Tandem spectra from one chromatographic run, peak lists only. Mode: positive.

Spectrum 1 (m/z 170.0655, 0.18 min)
[68.9827, 749]
[69.9836, 129]
[70.9806, 152]
[82.0143, 160]
[84.9596, 686]
[86.9930, 999]
[87.9936, 171]
[88.9908, 146]
[96.9888, 204]
[99.0293, 165]
[100.0259, 183]
[105.0030, 566]
[110.0089, 472]
[128.0196, 398]

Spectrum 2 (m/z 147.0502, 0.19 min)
[68.9829, 231]
[69.9818, 73]
[70.9794, 72]
[84.0809, 349]
[84.9599, 999]
[85.0855, 59]
[86.9928, 312]
[95.0597, 46]
[99.0280, 64]
[101.0196, 51]
[105.0015, 103]
[117.0404, 41]
[119.0323, 48]
[128.0189, 48]

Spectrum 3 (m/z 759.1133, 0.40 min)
[121.0649, 375]
[122.0689, 47]
[138.0910, 117]
[139.0939, 22]
[240.0287, 10]
[291.0694, 14]
[540.0088, 40]
[622.0287, 999]
[623.0313, 119]
[624.0355, 15]

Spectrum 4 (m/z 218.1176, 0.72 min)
[82.0668, 64]
[105.0702, 46]
[119.0493, 39]
[122.0584, 999]
[123.0613, 43]
[132.0473, 38]
[137.0610, 360]
[138.0227, 81]
[146.0660, 145]
[156.0116, 62]
[156.0340, 189]
[172.0047, 39]
[174.0431, 118]
[190.0170, 56]

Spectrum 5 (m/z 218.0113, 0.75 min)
[82.0628, 56]
[84.9603, 106]
[122.0577, 999]
[128.0546, 73]
[128.9426, 55]
[137.0610, 430]
[138.0220, 212]
[146.0655, 145]
[156.0331, 252]
[172.0068, 149]
[174.0445, 134]
[185.9824, 94]
[190.0121, 96]
[192.0540, 54]

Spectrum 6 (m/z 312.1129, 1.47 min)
[136.0600, 43]
[150.0775, 999]
[151.0806, 90]
[210.9742, 359]
[211.9775, 66]
[212.9719, 43]
[228.9845, 278]
[246.9946, 410]
[247.9996, 39]
[253.0042, 38]
[264.9657, 47]
[265.0056, 545]
[280.9814, 38]
[283.0165, 165]

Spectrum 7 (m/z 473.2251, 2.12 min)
[116.0705, 132]
[122.0609, 46]
[129.1064, 36]
[166.0529, 75]
[195.0758, 533]
[213.0903, 51]
[223.0721, 999]
[224.0734, 145]
[294.1450, 176]
[295.1516, 71]
[322.1412, 96]
[375.2077, 43]

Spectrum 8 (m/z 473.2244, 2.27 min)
[70.0659, 27]
[116.0710, 139]
[136.0612, 52]
[161.0712, 28]
[167.0756, 28]
[195.0764, 591]
[196.0793, 94]
[213.0860, 37]
[223.0719, 999]
[224.0742, 140]
[232.1425, 38]
[294.1470, 112]
[322.1381, 122]
[323.1456, 30]

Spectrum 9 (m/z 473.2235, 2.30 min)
[70.0653, 25]
[116.0710, 135]
[122.0586, 42]
[136.0631, 36]
[161.0716, 23]
[166.0482, 36]
[195.0765, 533]
[196.0796, 52]
[223.0721, 999]
[224.0759, 101]
[232.1450, 38]
[276.1382, 31]
[294.1462, 82]
[322.1394, 65]

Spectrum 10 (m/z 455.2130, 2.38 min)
[70.0660, 85]
[116.0716, 88]
[136.0626, 50]
[155.0766, 56]
[161.0666, 49]
[169.0950, 69]
[183.1148, 48]
[187.1072, 75]
[195.0766, 719]
[196.0791, 117]
[223.0715, 999]
[224.0743, 152]
[232.1434, 43]
[294.1443, 127]

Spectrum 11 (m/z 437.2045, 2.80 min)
[86.0975, 67]
[116.0689, 267]
[120.0793, 94]
[129.1012, 62]
[195.0775, 821]
[196.0787, 136]
[212.1067, 60]
[223.0714, 999]
[224.0756, 140]
[239.0704, 140]
[241.0867, 112]
[267.0656, 66]
[269.0799, 142]
[294.1440, 64]

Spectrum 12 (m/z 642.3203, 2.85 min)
[171.1488, 999]
[175.1178, 206]
[199.1439, 569]
[213.0892, 171]
[214.1190, 182]
[313.1844, 321]
[327.1284, 134]
[402.2528, 140]
[486.2337, 282]
[486.7303, 249]
[526.2273, 176]
[531.2852, 140]
[543.2476, 246]
[543.7513, 135]

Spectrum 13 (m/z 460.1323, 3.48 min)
[70.0649, 33]
[72.0820, 30]
[86.0973, 123]
[112.0877, 37]
[116.0701, 32]
[120.0804, 89]
[136.0621, 999]
[137.0664, 91]
[145.0314, 106]
[163.0421, 80]
[175.1200, 57]
[214.1194, 28]
[298.0975, 78]
[352.1965, 29]

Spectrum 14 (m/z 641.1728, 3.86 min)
[86.0980, 50]
[120.0802, 123]
[167.0694, 282]
[177.0543, 63]
[181.0495, 999]
[182.0532, 106]
[209.0806, 223]
[227.1012, 47]
[483.7377, 43]
[521.0787, 63]
[522.0721, 43]
[539.0841, 76]
[540.0883, 50]
[557.0932, 34]

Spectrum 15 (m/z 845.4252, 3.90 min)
[70.0666, 31]
[86.0960, 86]
[203.1027, 999]
[204.1059, 128]
[216.0975, 96]
[234.1235, 109]
[262.1193, 108]
[329.1821, 42]
[375.2028, 99]
[376.2021, 42]
[446.2403, 28]
[523.7487, 39]
[580.2926, 33]
[785.3788, 37]

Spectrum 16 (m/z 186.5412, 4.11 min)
[84.9601, 144]
[118.0409, 126]
[119.0484, 57]
[137.0226, 53]
[147.0105, 325]
[152.0618, 90]
[153.0689, 59]
[156.0148, 292]
[165.0208, 493]
[165.0703, 57]
[169.0310, 64]
[174.0249, 999]
[181.0659, 203]
[183.0300, 163]

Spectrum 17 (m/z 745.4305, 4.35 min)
[86.0970, 88]
[250.0938, 60]
[251.0973, 67]
[430.3344, 104]
[437.2347, 55]
[448.3447, 999]
[449.3457, 280]
[622.0292, 77]
[743.4055, 87]

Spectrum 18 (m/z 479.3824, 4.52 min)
[137.0595, 228]
[149.0230, 375]
[153.0186, 999]
[162.0677, 246]
[177.0540, 193]
[195.0299, 351]
[257.0450, 195]
[283.0959, 168]
[408.3233, 195]
[425.3558, 257]
[433.0902, 248]
[437.1248, 160]
[461.3752, 164]
[479.3867, 444]

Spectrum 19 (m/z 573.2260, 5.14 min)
[126.0199, 57]
[164.9234, 179]
[166.0871, 174]
[283.0575, 146]
[413.2443, 88]
[448.1380, 999]
[449.1460, 326]
[450.1500, 311]
[451.1627, 45]
[529.2047, 57]
[573.2219, 70]

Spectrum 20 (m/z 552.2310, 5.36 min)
[163.1486, 76]
[395.2252, 710]
[396.2295, 268]
[413.2357, 892]
[414.2368, 237]
[431.2476, 302]
[493.1933, 999]
[494.1933, 242]
[495.1990, 100]
[511.2021, 836]
[512.2064, 246]
[513.2028, 111]
[529.2133, 417]
[530.2151, 137]

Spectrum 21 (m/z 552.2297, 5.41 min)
[395.2270, 717]
[396.2292, 221]
[413.2374, 917]
[414.2419, 256]
[431.2465, 343]
[449.2571, 118]
[493.1931, 799]
[494.1954, 268]
[511.2038, 999]
[512.2083, 264]
[513.2068, 105]
[529.2150, 754]
[530.2172, 204]
[547.2241, 197]

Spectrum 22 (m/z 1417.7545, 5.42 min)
[339.2691, 54]
[357.2789, 999]
[358.2826, 285]
[359.2863, 42]
[375.2892, 237]
[376.2931, 48]
[397.2675, 26]
[423.3573, 32]
[441.3709, 29]
[749.5717, 32]
[767.5822, 66]
[768.5872, 26]
[847.5343, 38]
[865.5459, 60]

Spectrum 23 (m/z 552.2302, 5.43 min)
[395.2256, 657]
[396.2300, 186]
[413.2374, 999]
[414.2418, 256]
[431.2492, 384]
[432.2491, 104]
[493.1924, 891]
[494.1962, 263]
[511.2033, 927]
[512.2072, 383]
[513.2059, 115]
[529.2139, 843]
[530.2180, 285]
[547.2244, 246]

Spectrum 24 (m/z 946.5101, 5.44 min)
[141.0196, 34]
[175.1467, 31]
[203.1803, 41]
[215.1811, 31]
[217.1956, 34]
[339.2696, 89]
[357.2794, 999]
[358.2831, 293]
[375.2908, 69]
[423.3625, 138]
[424.3642, 55]
[441.3733, 122]
[442.3759, 61]
[599.3937, 33]

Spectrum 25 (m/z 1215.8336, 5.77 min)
[437.2653, 11]
[805.5311, 26]
[806.5289, 13]
[823.5405, 999]
[824.5442, 529]
[825.5469, 146]
[826.5490, 33]
[827.5383, 17]
[1215.8326, 18]

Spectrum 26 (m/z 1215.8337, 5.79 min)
[437.2641, 12]
[805.5318, 15]
[821.5247, 195]
[822.5272, 95]
[823.5402, 999]
[824.5441, 509]
[825.5485, 152]
[826.5475, 32]
[827.5359, 24]
[1215.8319, 14]

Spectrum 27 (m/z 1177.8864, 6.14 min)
[195.1380, 16]
[339.2686, 117]
[340.2722, 30]
[357.2794, 999]
[358.2826, 491]
[359.2855, 62]
[375.2896, 330]
[376.2928, 86]
[393.2999, 37]
[767.5825, 53]
[768.5858, 31]
[785.5927, 261]
[786.5959, 146]
[787.5994, 39]

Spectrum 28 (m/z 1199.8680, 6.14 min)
[357.2790, 13]
[415.2827, 999]
[416.2861, 260]
[417.2894, 41]
[433.2933, 131]
[434.2964, 31]
[608.4207, 10]
[807.5751, 181]
[808.5790, 97]
[809.5825, 26]

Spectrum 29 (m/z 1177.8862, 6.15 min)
[195.1380, 19]
[339.2685, 132]
[340.2716, 33]
[357.2792, 999]
[358.2824, 521]
[359.2855, 65]
[375.2894, 333]
[376.2929, 88]
[393.2998, 37]
[767.5819, 52]
[768.5853, 29]
[785.5926, 241]
[786.5962, 134]
[787.6003, 35]

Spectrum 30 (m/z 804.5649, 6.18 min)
[339.2692, 13]
[357.2793, 222]
[358.2819, 55]
[413.2665, 347]
[414.2690, 89]
[415.2819, 999]
[416.2855, 175]
[417.2896, 18]
[431.2469, 12]
[433.2924, 130]
[434.2956, 23]
[449.2587, 15]
[608.4180, 37]
[608.9205, 32]

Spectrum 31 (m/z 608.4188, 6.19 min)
[261.1883, 43]
[339.2674, 49]
[357.2793, 999]
[358.2820, 262]
[413.2372, 90]
[429.2313, 141]
[431.2472, 309]
[432.2517, 78]
[447.2417, 153]
[448.2466, 54]
[449.2583, 330]
[450.2611, 84]
[465.2511, 46]
[467.2671, 106]

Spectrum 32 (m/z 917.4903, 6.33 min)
[789.9879, 50]
[917.4877, 999]

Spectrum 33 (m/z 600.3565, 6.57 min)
[498.3658, 53]
[559.3292, 282]
[560.3442, 113]
[577.3435, 999]
[578.3480, 212]
[579.3492, 64]
[595.3580, 223]
[596.3593, 75]

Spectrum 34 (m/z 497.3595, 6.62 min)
[86.0984, 40]
[104.1071, 218]
[125.0002, 78]
[149.1324, 40]
[159.1159, 26]
[177.1653, 21]
[184.0735, 999]
[185.0754, 82]
[258.1096, 36]
[313.2733, 43]
[419.2569, 36]
[478.3301, 26]
[497.3576, 70]

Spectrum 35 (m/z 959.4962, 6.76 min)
[959.4051, 58]
[959.4993, 999]

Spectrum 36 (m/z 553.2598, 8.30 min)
[184.8870, 46]
[298.3548, 47]
[550.6284, 999]
[551.6376, 294]
[553.2544, 137]

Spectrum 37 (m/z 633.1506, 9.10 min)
[181.0840, 29]
[194.0876, 30]
[195.0965, 29]
[225.0618, 35]
[237.1107, 29]
[253.1095, 29]
[268.0085, 28]
[281.0494, 45]
[301.0539, 35]
[355.0712, 68]
[356.0627, 66]
[357.0774, 35]
[361.0301, 31]
[633.1508, 999]

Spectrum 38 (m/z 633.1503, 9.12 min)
[195.1031, 52]
[223.0615, 44]
[281.0560, 55]
[301.0572, 87]
[355.0683, 84]
[357.0626, 67]
[631.4152, 44]
[633.1466, 999]

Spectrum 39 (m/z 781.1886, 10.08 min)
[80.9473, 40]
[137.0583, 41]
[206.8945, 39]
[211.0966, 47]
[267.1204, 46]
[281.0581, 39]
[287.0090, 44]
[299.0610, 62]
[342.7715, 54]
[355.0722, 50]
[357.0652, 153]
[431.0863, 54]
[781.1876, 999]

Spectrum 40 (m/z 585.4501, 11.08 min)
[123.0405, 100]
[132.9884, 52]
[162.9970, 51]
[181.0824, 82]
[193.0822, 53]
[207.0989, 58]
[209.0778, 74]
[237.1118, 58]
[323.1463, 61]
[529.3893, 82]
[582.2864, 75]
[582.3701, 109]
[583.3767, 75]
[585.4495, 999]

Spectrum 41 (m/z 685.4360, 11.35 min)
[685.4357, 999]

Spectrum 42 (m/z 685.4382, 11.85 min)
[123.0428, 51]
[158.9653, 159]
[193.0817, 36]
[195.1021, 31]
[197.0776, 50]
[216.9303, 37]
[218.9238, 37]
[226.9526, 69]
[233.0309, 29]
[237.1088, 38]
[356.0269, 30]
[683.4349, 46]
[683.6051, 43]
[685.4359, 999]

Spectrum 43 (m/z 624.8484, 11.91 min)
[90.9765, 46]
[123.0402, 37]
[158.9650, 60]
[216.9211, 65]
[226.9503, 83]
[345.1619, 27]
[415.9746, 39]
[477.9942, 41]
[540.0063, 62]
[558.0179, 30]
[622.0291, 999]
[622.4210, 36]
[623.0314, 148]
[623.3399, 31]

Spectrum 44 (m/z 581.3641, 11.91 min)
[121.0638, 82]
[123.0437, 89]
[158.9631, 228]
[175.0322, 94]
[181.0826, 75]
[223.0949, 91]
[226.9482, 190]
[237.1070, 160]
[263.9571, 77]
[331.9447, 89]
[578.6630, 201]
[579.3515, 126]
[579.6564, 120]
[581.3671, 999]

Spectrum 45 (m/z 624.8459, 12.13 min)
[90.9772, 41]
[158.9636, 112]
[216.9222, 187]
[218.9208, 37]
[226.9518, 202]
[331.9552, 28]
[415.9752, 29]
[455.9821, 29]
[475.9967, 30]
[477.9921, 65]
[540.0057, 146]
[558.0087, 47]
[622.0273, 999]
[623.0311, 134]

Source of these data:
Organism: Acinonyx jubatus
Instrument: maXis
Run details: method: C18 positive ESI maXis; treatment: original diet (Special Beef); health: unhealthy; material: feces
Data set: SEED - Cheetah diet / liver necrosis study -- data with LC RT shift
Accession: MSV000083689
